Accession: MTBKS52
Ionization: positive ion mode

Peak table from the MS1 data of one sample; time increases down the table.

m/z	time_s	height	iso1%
302.977	913	3.7e1	-
681.159	913	2.4e1	-
510.399	913	2.8e1	-
100.958	913	2.8e1	-
635.637	913	1.7e1	-
495.471	913	1.6e1	-
715.194	914	1.9e1	-
142.964	914	1.6e1	-
630.608	914	1.6e1	-
539.552	914	1.4e1	-
101.508	914	4.1e1	-
538.207	914	3.2e1	-
512.520	914	3.0e1	-
498.505	914	2.3e1	-
636.652	914	2.2e1	-
102.130	914	1.8e1	-
159.969	914	1.6e1	-
215.128	914	1.6e1	-
536.525	915	4.5e1	-
608.614	915	3.8e1	-
548.515	915	3.5e1	-
622.635	915	2.9e1	-
674.652	915	1.7e1	-
492.452	915	1.7e1	-
556.582	915	1.4e1	-
145.956	915	5.4e1	-
241.888	915	5.2e1	-
522.496	915	3.9e1	49
562.539	915	3.8e1	-
524.511	915	3.5e1	-
534.507	915	3.2e1	-
114.016	915	2.8e1	-
124.965	915	2.3e1	-
542.213	915	2.1e1	-
482.464	915	2.0e1	-
484.490	915	2.0e1	-
680.132	915	1.6e1	-
600.552	915	1.4e1	-
592.585	916	4.7e1	-
496.479	916	3.2e1	-
140.960	916	3.1e1	-
618.598	916	3.0e1	-
167.992	916	2.4e1	-
447.249	916	2.2e1	-
684.151	916	2.1e1	-
682.151	916	1.7e1	-
113.517	916	1.6e1	-
101.963	916	1.5e1	-
243.885	916	6.5e1	-
453.778	916	3.6e1	-
520.480	916	2.9e1	-
596.597	916	2.7e1	-
567.566	916	1.8e1	-
658.631	916	1.8e1	-
598.451	916	1.7e1	-
569.587	916	1.4e1	-
592.260	917	2.8e1	-
540.212	917	2.2e1	144
572.523	917	2.1e1	-
603.423	917	1.8e1	-
122.966	917	1.7e1	-
609.198	917	1.6e1	-
224.993	917	1.4e1	-
138.981	917	4.4e1	-
552.545	917	3.8e1	-
576.543	917	3.3e1	-
245.881	917	3.0e1	-
602.559	917	2.4e1	-
648.650	917	2.3e1	-
591.574	917	1.7e1	-
539.538	917	1.5e1	-
178.993	917	1.5e1	-
541.212	918	6.1e1	-
610.623	918	2.7e1	-
467.276	918	2.5e1	-
413.276	918	2.4e1	-
586.542	918	2.1e1	-
246.865	918	1.7e1	-
589.245	918	6.1e1	-
540.207	918	2.7e1	-
532.488	918	2.7e1	-
646.634	918	2.6e1	-
156.991	918	2.5e1	-
117.960	918	2.4e1	-
308.297	918	2.4e1	-
470.468	918	1.7e1	-
586.530	918	1.7e1	-
471.334	919	6.4e1	-
165.993	919	5.3e1	-
536.518	919	4.1e1	-
510.497	919	3.7e1	-
560.523	919	2.8e1	-
644.618	919	2.0e1	-
102.508	919	1.5e1	-
508.270	919	6.6e1	-
165.989	919	5.3e1	-
590.565	919	3.6e1	-
546.514	919	2.8e1	-
622.625	919	2.8e1	-
558.508	919	2.5e1	-
482.469	919	2.2e1	-
140.962	920	3.4e1	-
508.490	920	3.4e1	-
928.252	920	1.6e1	-
306.899	920	1.4e1	-
142.989	920	5.4e1	-
566.562	920	4.3e1	-
158.967	920	3.8e1	-
393.208	920	3.6e1	-
543.210	920	2.9e1	-
646.620	920	2.4e1	-
610.633	920	2.3e1	-
582.214	920	2.3e1	-
537.187	920	2.3e1	-
441.299	920	1.8e1	-
142.994	921	4.2e1	-
562.530	921	4.0e1	-
534.495	921	2.7e1	-
485.292	921	2.5e1	-
506.474	921	2.3e1	-
117.963	921	2.3e1	-
114.018	921	2.2e1	-
137.967	921	1.9e1	-
472.330	921	1.8e1	-
183.968	921	1.7e1	-
676.675	921	1.6e1	-
163.992	921	4.2e1	-
592.269	921	3.5e1	-
568.587	921	3.5e1	-
574.534	921	3.4e1	-
314.282	921	3.2e1	-
580.214	921	2.2e1	-
111.979	921	1.8e1	-
674.661	921	1.7e1	-
603.408	921	1.6e1	-
548.523	922	3.8e1	-
552.543	922	3.8e1	-
639.169	922	2.0e1	-
289.888	922	1.8e1	-
597.625	922	1.8e1	-
544.489	922	1.6e1	-
490.435	922	1.4e1	-
270.280	922	4.8e1	-
158.964	922	4.1e1	-
553.552	922	2.8e1	-
450.391	922	2.5e1	-
565.565	922	2.2e1	-
302.981	922	2.1e1	-
125.976	922	1.7e1	-
594.593	923	3.7e1	-
103.958	923	2.3e1	-
647.649	923	2.1e1	-
572.522	923	2.1e1	-
621.606	923	1.6e1	-
606.600	923	3.3e1	-
167.985	923	2.4e1	-
611.634	923	2.1e1	-
537.528	923	1.6e1	-
672.639	923	1.5e1	-
224.992	923	1.3e1	-
100.012	924	6.2e1	-
453.786	924	3.9e1	-
636.644	924	3.2e1	-
632.617	924	3.0e1	54
582.602	924	2.5e1	-
314.277	924	2.5e1	-
644.628	924	2.3e1	-
422.346	924	2.1e1	-
609.614	924	2.0e1	-
246.869	924	1.9e1	-
185.989	924	1.7e1	-
554.565	924	3.5e1	-
284.910	924	2.8e1	-
512.523	925	2.5e1	-
313.910	925	1.8e1	-
590.567	925	4.2e1	-
618.595	925	3.6e1	-
496.486	925	3.3e1	-
560.515	925	3.2e1	-
577.551	925	2.8e1	-
543.199	925	2.1e1	-
111.695	925	1.9e1	-
300.982	925	1.5e1	-
538.541	926	4.5e1	-
515.365	926	2.8e1	-
114.014	926	1.8e1	-
301.143	926	1.7e1	-
538.532	926	5.1e1	-
529.248	926	3.7e1	-
660.644	926	2.4e1	55
273.167	926	1.9e1	-
300.899	926	1.8e1	-
642.596	926	1.8e1	-
317.288	927	4.7e1	-
622.635	927	3.2e1	-
662.664	927	2.9e1	-
551.552	927	2.7e1	-
595.599	927	2.6e1	-
505.253	927	2.5e1	-
229.139	927	1.8e1	-
550.531	927	5.1e1	-
715.195	927	1.6e1	-
243.888	928	5.5e1	-
287.893	928	2.3e1	-
607.604	928	2.0e1	-
514.529	928	1.8e1	-
574.528	929	3.2e1	-
146.985	929	2.6e1	-
621.626	929	2.1e1	-
102.129	929	1.8e1	-
596.609	929	3.7e1	-
539.202	929	3.6e1	-
539.545	929	2.9e1	-
638.668	929	2.6e1	-
619.611	929	1.7e1	-
568.588	930	3.8e1	-
142.991	930	3.7e1	-
508.279	930	3.2e1	-
100.958	930	2.5e1	-
532.483	930	2.1e1	-
522.500	930	3.7e1	-
510.506	930	3.4e1	-
509.484	930	2.1e1	-
518.475	930	1.7e1	-
156.990	930	1.6e1	-
111.976	930	1.5e1	-
526.536	931	3.8e1	-
540.557	931	3.5e1	-
604.576	931	3.3e1	-
546.499	931	2.3e1	-
676.660	931	2.0e1	-
167.992	931	1.9e1	-
492.453	931	1.9e1	-
484.482	931	1.8e1	-
535.513	931	1.8e1	-
630.594	931	3.4e1	-
609.624	931	3.0e1	-
688.670	931	2.9e1	-
644.617	931	2.6e1	-
664.663	931	2.2e1	-
555.571	931	2.0e1	-
178.991	931	1.4e1	-
582.597	932	3.2e1	-
636.644	932	3.1e1	-
110.520	932	2.7e1	-
633.620	932	2.5e1	-
498.501	932	2.4e1	-
515.347	932	2.2e1	-
617.600	932	2.0e1	-
556.572	932	1.9e1	-
578.564	932	6.3e1	-
508.271	932	3.5e1	-
674.658	932	1.9e1	-
678.688	932	1.9e1	-
642.606	932	1.8e1	-
547.509	932	1.4e1	-
536.524	933	4.5e1	47
568.576	933	3.0e1	-
551.539	933	2.5e1	-
494.820	933	2.0e1	-
607.614	933	1.8e1	-
524.519	933	4.8e1	-
590.560	933	4.8e1	-
548.520	933	4.2e1	58
604.588	933	4.1e1	-
526.529	933	3.6e1	-
614.576	933	1.9e1	-
229.144	933	1.8e1	-
690.694	933	1.7e1	-
665.662	933	1.5e1	-
639.657	933	1.3e1	-
520.489	934	3.5e1	-
287.890	934	1.8e1	-
544.481	934	1.7e1	-
338.343	934	1.7e1	-
554.566	934	4.4e1	-
588.551	934	3.7e1	-
574.538	934	3.6e1	-
652.681	934	2.2e1	-
335.314	934	2.2e1	-
528.540	934	2.0e1	-
114.014	934	1.9e1	-
527.546	934	1.7e1	-
575.526	934	1.6e1	-
500.510	934	1.6e1	-
128.952	934	1.5e1	-
620.610	935	4.2e1	54
606.601	935	3.8e1	-
660.650	935	3.3e1	-
650.647	935	3.2e1	-
258.897	935	2.8e1	-
644.629	935	2.7e1	-
146.984	935	2.6e1	-
658.637	935	2.6e1	-
441.305	935	1.7e1	-
523.505	935	1.6e1	-
510.495	935	3.8e1	-
245.880	935	2.6e1	-
468.461	935	1.8e1	-
156.991	935	1.6e1	-
559.378	935	1.5e1	-
492.445	935	1.5e1	-
313.903	935	1.4e1	-
576.545	936	5.4e1	-
313.275	936	4.2e1	-
634.629	936	3.8e1	-
648.646	936	3.6e1	-
546.512	936	3.2e1	-
427.307	936	2.9e1	-
492.456	936	2.1e1	-
674.669	936	3.1e1	-
630.612	936	3.0e1	-
508.282	936	2.3e1	-
595.597	936	2.1e1	-
117.961	936	1.8e1	-
603.396	936	1.3e1	-
284.911	937	2.7e1	-
642.619	937	2.3e1	-
674.649	937	1.9e1	58
137.967	937	1.7e1	-
684.652	937	1.6e1	-
621.434	937	1.6e1	-
223.991	937	5.2e1	23
580.581	937	5.2e1	-
593.280	937	4.6e1	-
145.953	937	3.9e1	-
622.629	937	3.6e1	-
474.315	937	3.1e1	-
644.607	937	2.9e1	-
539.530	937	2.6e1	-
588.543	937	2.4e1	-
413.266	937	2.2e1	-
523.512	937	2.1e1	-
658.627	937	2.0e1	-
637.647	937	1.8e1	-
484.486	937	1.7e1	-
122.966	937	1.5e1	-
524.514	938	4.8e1	-
617.426	938	3.0e1	-
614.565	938	2.1e1	-
616.420	938	1.5e1	-
530.479	938	1.3e1	-
538.537	938	5.2e1	51
602.573	938	4.3e1	-
568.573	938	3.6e1	-
617.586	938	2.0e1	-
140.962	939	3.0e1	-
565.564	939	2.5e1	-
572.522	939	2.3e1	-
618.415	939	2.1e1	-
510.503	939	3.6e1	-
621.629	939	3.0e1	-
586.535	939	2.5e1	-
102.127	939	1.5e1	-
562.535	940	5.3e1	-
521.492	940	1.5e1	-
109.520	940	1.5e1	-
186.977	940	5.8e1	-
634.624	940	4.1e1	-
526.531	940	3.8e1	-
715.209	940	1.8e1	-
103.956	940	1.8e1	-
688.645	940	1.7e1	-
668.632	940	1.6e1	-
113.016	941	5.1e1	-
534.496	941	3.5e1	-
245.881	941	3.1e1	-
553.561	941	2.6e1	-
599.416	941	2.4e1	-
525.529	941	2.0e1	-
523.496	941	1.7e1	-
470.472	941	1.6e1	-
602.563	941	3.8e1	-
145.959	941	3.5e1	-
565.549	941	2.6e1	-
609.610	941	2.4e1	-
542.570	941	2.2e1	-
183.970	941	1.8e1	-
528.545	941	1.7e1	-
111.977	941	1.7e1	-
536.518	942	5.7e1	-
580.585	942	5.2e1	-
648.649	942	3.8e1	63
605.582	942	3.1e1	-
551.541	942	2.9e1	-
686.646	942	2.3e1	-
556.581	942	1.9e1	-
648.638	942	3.7e1	65
512.522	942	3.2e1	-
555.570	942	2.6e1	-
631.604	942	1.9e1	-
673.642	942	1.6e1	-
656.622	942	1.6e1	-
128.954	942	1.5e1	-
114.018	942	1.4e1	-
516.453	942	1.3e1	-
338.343	943	4.9e1	-
534.504	943	4.2e1	-
567.580	943	2.9e1	-
101.010	943	2.7e1	-
